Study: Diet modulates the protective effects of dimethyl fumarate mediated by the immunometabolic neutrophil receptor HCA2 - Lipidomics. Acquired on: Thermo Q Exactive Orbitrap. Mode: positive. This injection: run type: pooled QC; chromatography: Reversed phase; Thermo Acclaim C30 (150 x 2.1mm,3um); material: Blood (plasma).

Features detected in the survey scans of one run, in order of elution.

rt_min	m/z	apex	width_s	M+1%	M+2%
22.21	923.842	1.0e7	15	61	-
22.21	866.856	9.7e6	12	63	-
22.21	871.811	8.3e6	8	61	21
22.21	621.618	8.0e6	15	-	-
22.21	1352.221	1.7e6	15	86	-
22.21	1040.960	1.0e6	17	79	-
22.21	848.845	1.0e6	11	-	-
22.21	874.858	8.6e5	15	-	-
22.21	623.626	8.0e5	11	-	-
22.21	552.507	6.0e5	29	-	-
22.21	2005.835	6.0e5	12	-	-
22.21	853.800	5.8e5	8	-	-
22.21	879.816	5.5e5	15	62	-
22.21	944.849	4.7e5	18	96	-
22.21	1482.278	4.5e5	11	-	-
22.21	1577.462	3.9e5	17	-	-
22.21	1993.837	3.4e5	17	-	-
22.25	988.929	1.4e7	14	72	-
22.25	1014.944	5.8e6	14	72	-
22.25	967.868	4.7e6	8	66	20
22.25	993.884	3.2e6	11	60	-
22.25	1354.237	3.1e6	11	94	46
22.25	701.622	2.1e6	15	52	-
22.25	1019.900	1.5e6	14	55	-
22.25	1066.976	1.1e6	11	-	-
22.25	697.670	1.1e6	18	-	-
22.25	822.829	6.2e5	11	-	-
22.25	1507.285	4.1e5	15	102	-
22.25	1369.258	3.2e5	11	-	-
22.30	670.651	8.3e6	8	49	-
22.30	936.898	7.8e6	11	62	22
22.30	1306.243	7.5e6	8	-	-
22.30	1349.281	4.9e6	14	100	51
22.30	1974.875	2.2e6	11	-	-
22.30	941.853	1.7e6	14	-	-
22.30	1979.819	1.7e6	23	-	-
22.30	906.887	1.6e6	11	68	-
22.30	1948.859	1.6e6	11	83	-
22.30	2006.847	1.4e6	11	136	108
22.30	1954.807	1.3e6	21	-	-
22.30	911.842	9.1e5	8	-	-
22.30	633.617	7.9e5	23	-	-
22.30	958.920	6.4e5	11	81	-
22.30	1987.877	6.2e5	23	-	-
22.30	937.858	4.5e5	14	72	-
22.30	1363.294	2.9e5	11	-	-
22.30	339.155	2.2e5	127	-	-
22.35	1263.191	1.0e7	8	103	51
22.35	675.606	4.1e6	14	43	-
22.35	673.651	1.8e6	14	55	-
22.35	607.603	1.2e6	14	-	-
22.35	888.877	1.2e6	14	61	-
22.35	932.903	1.1e6	14	65	-
22.35	880.871	9.7e5	11	71	-
22.35	996.933	7.9e5	20	62	-
22.35	885.827	7.4e5	11	57	-
22.35	1054.976	5.5e5	11	57	-
22.35	1348.191	5.5e5	20	92	-
22.35	635.635	4.7e5	11	-	-
22.35	893.833	4.3e5	14	76	-
22.35	1092.991	4.0e5	11	66	-
22.35	589.593	3.0e5	20	-	-
22.35	1001.890	2.8e5	14	-	-
22.35	946.866	2.7e5	14	-	-
22.35	649.594	2.3e5	20	-	-
22.35	823.516	2.2e5	98	-	-
22.39	946.919	6.8e6	14	70	-
22.39	976.929	4.1e6	11	61	24
22.39	972.935	3.0e6	14	65	23
22.39	950.913	2.6e6	11	59	20
22.39	1002.944	2.4e6	14	68	-
22.39	862.861	1.6e6	14	58	21
22.39	1338.287	1.1e6	11	-	-
22.39	1028.960	1.1e6	14	73	-
22.39	981.884	9.0e5	11	69	-
22.39	1080.996	8.9e5	8	-	-
22.39	867.816	7.5e5	20	51	-
22.39	836.845	6.6e5	20	60	-
22.39	920.849	5.9e5	25	-	-
22.39	1007.901	5.6e5	14	61	-
22.39	1994.850	5.5e5	14	148	-
22.39	955.869	5.2e5	14	76	-
22.39	623.578	3.2e5	20	-	-
22.39	1033.916	2.9e5	8	-	-
22.39	949.933	2.8e5	13	-	-
22.39	383.332	2.5e5	84	-	-
22.44	920.905	9.0e6	11	65	23
22.44	925.860	7.4e6	13	65	22
22.44	647.636	5.7e6	14	46	-
22.44	951.875	3.5e6	16	72	25
22.44	977.890	1.5e6	16	68	27
22.44	675.666	9.5e5	13	45	-
22.44	903.879	8.1e5	8	-	-
22.44	841.801	4.2e5	11	-	-
22.44	1578.474	3.5e5	17	-	-
22.44	1217.950	3.2e5	8	-	-
22.44	1119.009	3.1e5	10	84	-
22.44	1510.307	2.3e5	11	-	-
22.44	1161.078	2.3e5	10	-	-
22.44	902.893	2.2e5	12	-	-
22.49	621.621	6.7e6	10	45	10
22.49	899.845	4.7e6	12	62	-
22.49	894.890	4.6e6	12	63	21
22.49	649.650	1.8e6	12	44	-
22.49	1068.995	1.2e6	16	70	-
22.49	1073.951	3.6e5	15	66	-
22.49	876.876	3.0e5	11	-	-
22.49	878.868	2.6e5	9	-	-
22.49	881.834	2.3e5	11	57	-
22.53	990.948	6.0e6	11	72	26
22.53	1016.963	3.6e6	14	74	28
22.53	995.903	2.2e6	11	67	23
22.53	1042.979	1.7e6	14	70	-
22.53	1021.919	1.2e6	14	65	24
22.53	1047.934	5.8e5	11	66	-
22.53	972.883	2.2e5	9	67	-
22.56	1095.011	2.0e6	11	81	-
22.56	965.936	1.4e6	10	34	7
22.56	969.888	7.8e5	10	61	19
22.56	1099.967	7.0e5	10	82	-
22.56	960.939	3.1e5	14	70	-
22.56	925.808	2.4e5	20	74	-
22.59	934.922	5.5e5	12	71	22
22.59	939.877	5.4e5	12	71	20
22.63	635.637	3.9e5	11	48	-
22.63	1087.967	2.5e5	9	75	-
22.66	1331.258	2.9e6	9	106	54
22.66	1030.980	7.3e5	14	72	-
22.66	1336.212	7.1e5	11	103	55
22.66	1056.996	6.4e5	11	77	-
22.66	1083.013	5.6e5	11	85	-
22.66	913.863	4.8e5	11	60	-
22.66	908.907	3.9e5	11	65	27
22.66	1121.027	3.9e5	11	76	-
22.66	1009.919	3.4e5	11	77	25
22.66	890.896	2.9e5	12	65	-
22.66	1035.935	2.7e5	14	72	28
22.66	1061.951	2.6e5	12	77	-
22.68	974.954	1.2e6	18	68	24
22.68	1004.964	1.0e6	11	72	25
22.68	979.908	8.7e5	18	70	25
22.68	1109.028	7.8e5	10	82	-
22.68	979.953	3.5e5	12	30	-
22.68	1113.983	2.8e5	10	86	-
22.72	1000.969	3.2e5	17	75	-
22.75	948.938	2.3e6	10	68	25
22.75	953.893	2.2e6	10	71	25
22.75	675.669	1.0e6	9	46	-
22.75	1147.043	3.4e5	11	90	-
22.77	1097.027	2.2e6	9	76	30
22.77	1101.983	8.9e5	9	74	-
22.80	1044.996	2.3e6	12	76	28
22.80	1071.012	1.9e6	12	78	31
22.80	927.876	1.7e6	8	64	22
22.80	649.653	1.7e6	9	47	11
22.80	922.922	1.5e6	8	62	22
22.80	1049.951	8.4e5	12	72	25
22.82	1018.980	2.2e6	10	75	28
22.82	1023.935	8.7e5	10	72	28
22.82	1075.967	7.7e5	12	72	26
22.82	677.684	3.5e5	12	50	-
22.85	1123.043	1.7e6	11	83	33
22.85	1127.998	7.2e5	11	77	33
22.85	316.188	4.4e5	880	-	-
22.88	992.964	7.4e5	10	68	25
22.88	927.821	2.9e5	10	58	-
22.88	997.920	2.8e5	10	69	-
22.92	1059.012	6.0e5	12	75	29
22.94	1111.043	7.4e5	8	84	34
22.94	1399.321	4.0e5	8	114	66
22.94	1115.999	3.3e5	10	76	-
22.94	1063.968	2.2e5	14	85	28
22.97	1085.028	7.2e5	14	78	35
22.97	1032.996	4.1e5	12	76	27
22.97	1089.983	3.0e5	14	77	-
22.97	1149.058	2.6e5	14	87	-
23.02	903.746	2.9e5	86	62	-
23.02	877.731	2.7e5	81	61	-
23.07	1077.983	8.3e5	10	71	26
23.07	976.969	6.1e5	10	73	25
23.07	981.924	5.8e5	10	71	26
23.10	1099.043	2.1e6	13	78	32
23.10	1125.058	2.0e6	9	80	32
23.10	1073.027	1.9e6	10	76	30
23.10	1103.998	8.2e5	13	75	29
23.10	1130.013	7.9e5	10	81	33
23.12	1047.011	1.1e6	12	74	28
23.12	955.907	6.0e5	9	67	24
23.12	950.953	5.2e5	9	66	23
23.12	677.685	4.7e5	10	49	-
23.12	1051.966	4.2e5	12	73	27
23.12	1002.985	2.3e5	18	-	-
23.16	1151.073	3.9e5	12	82	-
23.22	1020.995	5.0e5	11	74	25
23.22	1113.058	4.4e5	13	81	34
23.24	1087.043	5.3e5	11	76	32
23.24	1139.074	2.5e5	11	72	31
23.24	1091.998	2.1e5	15	88	-
23.30	1061.027	2.5e5	11	65	31
23.37	1127.074	1.2e6	13	81	34
23.37	1132.029	5.3e5	13	82	35
23.40	1101.059	1.4e6	10	78	31
23.40	1106.014	6.7e5	10	77	31
23.42	1158.045	2.2e5	12	85	37
23.44	1153.090	4.7e5	9	81	36
23.47	1075.043	4.8e5	12	77	30
23.47	1079.999	2.2e5	11	69	23
23.47	880.750	2.2e5	113	-	-
23.74	1155.105	3.5e5	12	81	37
23.77	1129.089	4.5e5	10	80	31
23.77	1134.045	2.3e5	10	74	29
25.35	1501.421	4.7e5	11	119	71
25.35	1506.374	2.5e5	11	112	69
25.91	1529.452	3.6e5	11	119	70
25.93	1569.483	2.6e5	10	134	87
31.32	695.574	3.8e5	5	50	-
31.32	876.801	2.9e5	5	58	27
31.32	874.785	2.1e5	5	62	-
34.57	549.543	2.4e5	867	-	-
36.13	465.467	2.1e5	399	-	-
36.15	521.512	2.5e5	873	-	-
36.32	524.522	4.6e5	425	-	-
36.39	552.553	5.3e5	423	42	-
36.41	636.647	2.5e5	387	50	-
36.53	492.496	5.7e5	388	-	-
36.53	580.585	3.7e5	397	45	-
36.53	520.527	2.8e5	373	-	-
36.56	464.464	6.0e5	411	-	-
36.56	608.616	3.1e5	411	-	-
36.64	509.920	2.6e5	15	19	-
36.64	495.904	2.5e5	15	-	-
36.71	988.827	9.4e5	9	12	-
36.71	634.875	8.9e5	9	8	-
36.71	702.862	8.9e5	9	9	-
36.71	920.840	8.7e5	9	16	-
36.71	852.852	8.6e5	9	13	-
36.71	784.865	8.3e5	9	10	-
36.71	648.890	8.0e5	9	9	-
36.71	1056.815	7.9e5	9	17	-
36.71	716.878	7.8e5	9	11	-
36.71	566.887	7.8e5	9	7	-
36.71	838.837	7.7e5	9	11	-
36.71	256.299	7.7e5	10	20	-
36.71	770.849	7.5e5	9	11	-
36.71	906.824	7.1e5	9	12	-
36.71	974.811	6.8e5	9	12	-
36.71	430.913	6.5e5	9	8	-
36.71	1124.802	6.5e5	9	27	-
36.71	580.903	6.5e5	10	9	-
36.71	498.900	6.3e5	9	9	-
36.71	512.916	6.0e5	9	9	-
36.71	444.928	5.5e5	10	5	-
36.71	1042.798	5.2e5	9	20	-
36.71	1192.790	5.0e5	9	25	-
36.71	1002.844	4.8e5	9	21	-
36.71	866.868	4.4e5	9	14	-
36.71	1110.786	4.2e5	9	-	-
36.71	1070.831	4.1e5	9	-	-
36.71	934.856	4.0e5	9	15	-
36.71	1138.820	3.5e5	9	26	-
36.71	1328.765	3.4e5	9	-	-
36.71	1260.778	3.4e5	9	35	-
36.71	730.893	3.3e5	9	-	-
36.71	798.881	3.2e5	9	-	-
36.71	1178.773	3.1e5	9	14	-
36.71	594.919	3.0e5	9	-	-
36.71	1206.807	2.9e5	9	-	-
36.71	1274.793	2.9e5	10	-	-
36.71	662.906	2.7e5	10	-	-
36.71	1396.752	2.3e5	9	28	-
36.71	1246.760	2.3e5	9	28	-
36.71	954.833	2.2e5	11	-	-
36.71	1022.821	2.2e5	9	-	-
36.78	411.093	2.9e5	10	-	-
